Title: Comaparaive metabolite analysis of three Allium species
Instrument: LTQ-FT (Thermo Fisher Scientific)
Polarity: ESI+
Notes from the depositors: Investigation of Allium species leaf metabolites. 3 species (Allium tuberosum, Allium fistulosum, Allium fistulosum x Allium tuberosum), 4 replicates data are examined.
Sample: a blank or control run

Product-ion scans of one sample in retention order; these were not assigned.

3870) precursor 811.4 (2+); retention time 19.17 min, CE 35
1221.5 6
1165.6 10
1164.6 16
1065.5 9
793.2 9
788.6 13
787.8 14
737.5 20
736.6 100
722.7 12
681.0 9
680.0 50
666.5 11
665.8 6

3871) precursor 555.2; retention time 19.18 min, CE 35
548.9 20
548.2 19
543.1 25
540.3 26
537.0 21
536.3 18
519.9 14
509.6 14
508.8 22
467.1 18
372.0 100
370.9 58
356.1 13
355.1 16

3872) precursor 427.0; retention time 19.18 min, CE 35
427.0 4
412.9 3
411.9 23
410.9 100
409.1 8
396.1 4
394.9 7
385.4 5
383.0 6
381.4 3
365.9 3
308.1 3
279.0 3
278.1 14

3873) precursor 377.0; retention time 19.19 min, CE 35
309.0 100
308.0 41

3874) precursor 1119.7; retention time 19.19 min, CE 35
1104.4 38
564.3 13
554.2 100

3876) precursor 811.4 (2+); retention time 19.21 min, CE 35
1165.5 11
1164.6 14
1066.4 5
1065.4 8
801.8 7
793.4 9
788.1 18
737.5 16
736.6 100
722.6 13
681.0 9
680.0 48
666.5 9
665.8 9

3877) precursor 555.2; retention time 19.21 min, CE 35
548.5 12
542.4 26
539.8 14
537.4 22
536.4 37
527.9 12
519.7 26
513.6 16
511.2 13
508.7 28
466.9 14
458.3 23
371.9 100
370.9 45

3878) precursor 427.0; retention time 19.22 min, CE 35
418.2 3
411.9 14
411.0 100
410.4 8
409.1 7
408.4 4
396.2 3
395.1 7
385.2 5
383.9 3
382.9 6
352.2 3
310.3 5
278.2 11

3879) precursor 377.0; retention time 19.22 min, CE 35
361.0 3
309.0 100
308.0 37

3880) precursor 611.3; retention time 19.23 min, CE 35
579.4 7
578.2 31
450.2 16
449.2 91
448.3 44
437.2 13
436.2 7
399.3 16
398.2 100
397.2 43
369.2 7
368.2 7
366.2 12
195.1 12

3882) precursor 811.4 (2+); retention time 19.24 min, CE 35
1221.6 5
1165.5 10
1164.5 17
1065.4 7
801.8 5
793.7 6
789.1 8
788.1 15
737.6 15
736.6 100
722.6 12
680.5 24
679.9 27
666.0 11

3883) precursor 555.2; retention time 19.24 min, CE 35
548.5 57
542.6 55
541.1 38
539.9 44
537.2 40
536.4 30
528.1 25
514.0 34
509.1 29
505.4 29
495.6 26
461.5 31
371.9 100
371.0 59

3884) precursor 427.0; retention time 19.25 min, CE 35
426.9 3
412.2 18
411.0 100
409.5 4
395.1 6
383.1 5
381.2 3
365.9 3
352.4 3
351.1 3
311.1 3
310.2 3
279.2 3
278.1 19

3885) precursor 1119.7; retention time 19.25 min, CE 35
977.7 100
607.4 61

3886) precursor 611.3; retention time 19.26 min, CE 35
579.3 7
578.2 27
450.3 18
449.3 98
448.2 41
437.2 14
436.2 7
399.3 15
398.3 100
397.2 40
369.2 9
366.3 10
236.2 6
195.1 13

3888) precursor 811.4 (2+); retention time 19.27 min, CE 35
1221.6 12
1165.5 16
1164.5 31
1065.5 16
801.6 9
793.1 13
788.1 39
737.6 26
736.9 76
736.3 100
722.7 26
680.6 49
679.9 54
666.1 25

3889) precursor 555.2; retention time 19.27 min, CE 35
541.1 16
540.2 33
538.5 19
536.7 61
528.2 18
520.0 26
519.1 29
513.4 21
508.9 37
491.6 15
452.5 17
372.0 100
370.9 33
355.9 39

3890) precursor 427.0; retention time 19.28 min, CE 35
412.0 20
411.0 100
410.1 7
409.0 8
408.0 2
405.4 2
395.0 6
382.7 4
380.9 4
366.0 2
354.1 4
351.1 4
279.1 3
278.1 15

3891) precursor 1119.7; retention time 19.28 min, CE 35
1058.9 53
624.6 44
497.2 100

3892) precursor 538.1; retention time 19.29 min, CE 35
523.0 27
522.1 31
520.6 31
519.9 100
506.2 16
504.9 20
492.1 40
491.0 17
478.1 15
472.2 15
465.8 17
465.0 18
283.3 15
281.2 20

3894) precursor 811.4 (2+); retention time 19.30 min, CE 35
1221.5 6
1165.6 11
1164.5 15
1065.5 7
801.8 5
793.2 6
788.1 19
737.6 14
736.6 100
727.8 6
722.6 11
681.0 8
680.1 53
666.1 14

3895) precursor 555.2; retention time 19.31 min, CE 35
542.9 42
540.0 16
538.1 25
537.2 29
536.3 24
528.0 16
523.0 15
519.9 40
508.9 20
491.3 15
466.6 17
372.0 100
371.0 68
267.9 14

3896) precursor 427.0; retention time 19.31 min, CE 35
426.9 5
412.0 11
411.0 100
410.0 7
409.2 5
408.3 4
394.8 5
383.0 4
382.0 4
366.2 3
322.8 3
307.1 3
279.1 4
278.1 24

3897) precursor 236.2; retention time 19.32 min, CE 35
221.1 4
166.2 100
151.1 8
87.1 20
86.1 36

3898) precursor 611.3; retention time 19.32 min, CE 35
579.2 7
578.2 33
450.3 17
449.2 98
448.2 43
437.1 13
436.2 7
399.2 16
398.3 100
397.3 39
369.2 9
368.3 6
366.3 12
195.1 13

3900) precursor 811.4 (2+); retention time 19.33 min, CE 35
1221.6 5
1165.6 8
1164.5 16
1066.5 4
1065.5 7
801.8 5
793.7 7
788.0 16
737.6 13
736.6 100
722.6 10
681.0 8
680.1 45
666.1 12

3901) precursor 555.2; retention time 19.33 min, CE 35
548.7 11
543.0 17
539.7 24
537.0 24
536.1 14
530.5 9
523.8 12
521.0 15
519.8 12
512.0 14
509.0 22
371.9 100
370.9 31
304.2 10

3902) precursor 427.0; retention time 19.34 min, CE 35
424.8 3
411.9 13
411.0 100
410.3 6
409.2 7
396.1 4
395.0 4
383.0 6
380.9 6
367.0 3
366.1 3
310.2 3
306.8 2
278.1 16

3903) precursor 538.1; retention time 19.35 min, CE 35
523.9 15
522.8 21
520.9 29
519.8 100
512.8 10
511.7 11
504.5 24
502.0 9
491.0 13
471.8 19
470.0 10
450.6 10
446.0 21
281.2 18

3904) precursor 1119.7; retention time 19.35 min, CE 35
945.1 100
565.2 83

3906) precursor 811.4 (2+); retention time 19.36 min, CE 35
1221.5 6
1165.5 8
1164.6 15
1065.5 7
801.8 6
793.3 6
788.5 11
787.9 11
737.5 19
736.6 100
722.6 11
681.0 10
680.1 43
666.1 14

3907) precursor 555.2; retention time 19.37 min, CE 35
548.4 23
543.3 12
542.3 11
537.2 32
519.8 25
513.6 8
509.1 16
483.6 11
472.7 9
440.9 8
372.0 100
371.0 46
356.0 13
334.1 11

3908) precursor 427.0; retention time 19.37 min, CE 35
411.9 15
410.9 100
409.0 6
403.7 3
396.2 3
395.1 4
383.0 5
381.0 3
366.1 3
339.1 3
293.2 2
279.2 3
278.0 9

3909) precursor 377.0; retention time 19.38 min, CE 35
361.0 4
309.0 100
308.0 32

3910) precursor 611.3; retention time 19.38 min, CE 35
579.3 8
578.2 35
450.3 19
449.3 100
448.2 44
437.2 14
436.2 8
399.2 16
398.3 97
397.2 45
369.2 10
368.2 7
366.2 11
195.1 13

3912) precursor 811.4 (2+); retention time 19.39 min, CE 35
1221.6 6
1165.6 11
1164.6 17
1065.5 9
801.7 11
793.2 7
788.6 10
787.9 11
737.5 20
736.6 100
722.6 11
681.0 8
680.1 52
666.1 14

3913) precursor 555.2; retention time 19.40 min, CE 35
548.7 29
541.0 21
539.6 43
538.4 25
537.0 49
536.1 27
534.6 38
527.5 32
526.5 20
512.0 38
458.2 22
426.7 21
372.0 100
371.1 54

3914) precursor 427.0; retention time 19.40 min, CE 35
427.0 3
417.3 2
412.0 17
410.9 100
409.1 4
408.2 4
396.1 3
395.0 3
383.1 6
380.3 4
366.0 3
354.2 3
278.1 14

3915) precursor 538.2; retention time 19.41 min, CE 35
523.1 30
522.0 14
520.8 60
519.9 100
513.5 16
505.0 27
496.9 12
494.4 11
492.0 22
488.8 11
481.8 20
469.9 24
283.1 15
281.1 12

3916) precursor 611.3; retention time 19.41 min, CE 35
579.3 8
578.3 30
450.2 24
449.2 99
448.2 44
437.2 11
399.3 19
398.3 100
397.3 46
369.3 11
368.4 7
366.3 11
196.1 7
195.0 12

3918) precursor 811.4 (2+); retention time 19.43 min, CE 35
1165.5 12
1164.5 20
1066.5 8
1065.5 7
801.6 6
793.3 9
788.6 15
787.8 9
737.5 22
736.6 100
722.6 15
680.5 40
679.8 33
666.1 13

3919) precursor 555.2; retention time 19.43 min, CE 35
543.3 17
539.9 27
538.2 40
537.0 35
536.2 15
519.9 27
508.7 26
485.1 14
467.9 19
467.0 21
458.0 17
372.0 100
371.1 74
356.1 16

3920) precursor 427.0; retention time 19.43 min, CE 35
412.1 12
410.9 100
408.9 4
395.0 4
385.2 2
383.1 10
381.0 4
367.0 3
366.2 2
354.2 3
351.1 2
310.0 2
279.1 3
278.1 14

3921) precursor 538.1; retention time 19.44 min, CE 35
529.3 10
523.5 18
522.7 33
521.5 10
520.9 26
519.9 100
505.0 30
492.0 33
474.7 10
470.1 13
469.5 11
445.8 17
445.0 15
425.0 16

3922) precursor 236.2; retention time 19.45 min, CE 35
221.1 2
166.1 100
151.0 9
87.1 19
86.1 34

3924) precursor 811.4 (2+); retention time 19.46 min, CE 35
1221.6 7
1165.5 12
1164.5 16
1065.5 7
801.8 8
788.1 22
737.5 20
736.6 100
727.9 6
723.1 12
722.3 7
681.0 8
680.1 46
666.1 12

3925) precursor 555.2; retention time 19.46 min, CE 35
545.7 22
543.1 25
540.1 21
537.3 42
519.8 20
508.7 28
495.6 21
469.0 20
467.3 22
461.4 40
427.0 20
372.1 100
371.1 65
356.2 28

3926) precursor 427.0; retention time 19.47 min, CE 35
412.9 3
412.1 12
411.0 100
410.2 9
409.2 4
408.4 4
386.0 5
383.0 6
381.0 4
371.1 3
353.0 2
279.1 3
278.1 11
204.0 3

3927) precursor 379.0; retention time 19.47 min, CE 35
311.0 100
310.1 42

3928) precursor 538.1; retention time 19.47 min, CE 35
522.8 28
521.6 15
520.1 100
510.3 26
509.5 15
507.6 16
506.3 18
505.0 25
491.9 35
450.6 18
446.1 21
444.3 18
423.9 15
283.0 18

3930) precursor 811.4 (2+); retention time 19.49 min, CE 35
1221.5 6
1166.5 5
1165.5 12
1164.6 18
1065.5 6
801.7 7
793.2 9
788.1 19
737.5 21
736.6 100
722.6 11
681.0 9
680.1 52
666.5 8

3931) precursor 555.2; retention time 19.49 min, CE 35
548.8 15
542.8 35
540.7 14
538.6 18
537.1 31
534.3 21
528.2 17
520.1 13
508.8 22
504.2 14
457.9 29
372.1 100
371.2 45
356.2 13

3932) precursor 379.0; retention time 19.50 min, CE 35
311.0 100
310.0 44

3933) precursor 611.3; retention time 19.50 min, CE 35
579.3 8
578.2 37
450.3 19
449.3 92
448.3 45
437.2 13
399.3 15
398.3 100
397.3 44
369.2 8
366.3 12
236.2 7
196.1 7
195.1 12

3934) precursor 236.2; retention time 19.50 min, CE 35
221.1 4
166.1 100
151.1 7
87.1 22
86.1 38

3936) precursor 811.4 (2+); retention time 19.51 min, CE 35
1221.6 6
1165.5 9
1164.5 17
1065.4 7
793.2 7
788.5 12
787.9 12
737.5 18
736.6 100
722.6 12
681.1 8
680.1 46
666.5 7
665.8 7

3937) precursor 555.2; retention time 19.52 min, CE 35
539.9 16
538.4 16
537.4 29
536.5 34
528.0 13
520.1 26
517.7 12
513.5 16
511.9 20
509.1 21
458.6 22
371.9 100
371.0 48
356.1 15

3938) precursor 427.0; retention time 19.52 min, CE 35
412.1 24
411.0 100
410.4 11
409.2 8
395.9 5
395.1 6
383.0 6
380.9 7
366.1 4
338.0 5
310.2 4
307.1 4
279.1 4
278.1 17

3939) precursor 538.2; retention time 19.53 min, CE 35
529.7 18
523.9 20
523.0 46
522.0 52
520.9 49
520.2 100
519.3 56
504.6 18
496.5 18
492.1 42
472.0 21
470.1 23
446.1 31
283.1 33

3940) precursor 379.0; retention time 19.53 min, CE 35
311.0 100
310.0 32
